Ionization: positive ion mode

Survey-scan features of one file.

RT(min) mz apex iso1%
15.20 284.916 3.8e1 -
15.20 622.617 3.3e1 -
15.20 483.274 2.6e1 -
15.20 636.659 2.3e1 -
15.20 506.470 2.1e1 -
15.21 522.501 3.5e1 -
15.21 244.888 2.3e1 -
15.21 136.023 1.9e1 -
15.21 600.542 1.7e1 -
15.22 521.493 1.5e1 -
15.22 466.417 1.1e1 -
15.23 186.980 4.7e1 -
15.23 110.019 2.7e1 -
15.23 607.595 1.8e1 -
15.23 102.091 1.6e1 -
15.23 581.220 1.5e1 -
15.23 684.144 1.5e1 -
15.23 640.647 1.3e1 -
15.24 592.570 3.3e1 -
15.24 523.521 2.6e1 -
15.24 520.474 2.5e1 -
15.24 567.565 2.1e1 -
15.24 663.645 1.6e1 -
15.24 670.627 1.3e1 -
15.25 582.239 2.2e1 -
15.25 525.520 1.8e1 -
15.25 511.497 1.6e1 -
15.25 544.217 1.5e1 -
15.25 506.266 2.4e1 -
15.25 117.966 2.3e1 -
15.25 649.645 2.3e1 -
15.25 586.537 2.0e1 -
15.25 578.204 1.7e1 -
15.25 690.668 1.6e1 -
15.25 702.686 1.6e1 -
15.26 498.512 2.0e1 -
15.26 656.596 1.6e1 -
15.26 113.519 1.6e1 -
15.26 992.511 1.2e1 -
15.27 141.987 6.1e1 -
15.27 223.994 5.1e1 -
15.27 538.539 4.6e1 -
15.27 508.496 4.3e1 -
15.27 141.962 3.7e1 -
15.27 165.995 3.4e1 -
15.27 526.545 3.2e1 -
15.27 616.590 2.9e1 -
15.27 610.639 2.3e1 -
15.27 683.159 1.1e1 -
15.28 393.208 4.7e1 -
15.28 576.550 3.8e1 56
15.28 676.682 2.5e1 -
15.28 453.784 2.4e1 -
15.28 621.614 2.3e1 -
15.28 535.504 1.8e1 -
15.28 598.642 1.7e1 -
15.28 102.505 1.3e1 -
15.29 568.580 3.8e1 -
15.29 313.914 2.0e1 -
15.29 504.463 1.7e1 -
15.29 569.189 1.1e1 -
15.30 512.515 3.0e1 -
15.30 639.138 2.6e1 -
15.30 635.636 2.0e1 -
15.31 371.104 3.3e1 -
15.31 582.585 3.1e1 -
15.31 664.680 2.4e1 -
15.31 541.561 2.1e1 -
15.31 156.995 2.1e1 -
15.31 554.439 1.7e1 -
15.31 582.226 4.1e1 -
15.31 625.266 2.5e1 -
15.31 631.609 1.4e1 -
15.32 618.599 3.3e1 -
15.32 538.188 2.0e1 -
15.32 483.475 1.8e1 -
15.33 485.286 5.9e1 -
15.33 223.991 5.8e1 -
15.33 510.497 4.4e1 -
15.33 554.556 3.6e1 -
15.33 688.660 2.6e1 -
15.33 587.525 1.5e1 -
15.33 643.617 1.2e1 -
15.33 124.965 1.1e1 -
15.34 634.637 3.3e1 -
15.34 650.666 2.9e1 -
15.34 551.542 2.4e1 -
15.34 453.799 2.0e1 -
15.34 628.583 1.7e1 -
15.34 706.699 1.4e1 -
15.35 144.986 5.8e1 -
15.35 566.561 4.6e1 -
15.35 101.508 4.5e1 -
15.35 540.548 4.1e1 -
15.35 606.593 3.8e1 -
15.35 588.555 3.3e1 -
15.35 138.985 3.0e1 -
15.35 644.616 2.2e1 59
15.35 586.523 1.9e1 -
15.35 617.602 1.6e1 -
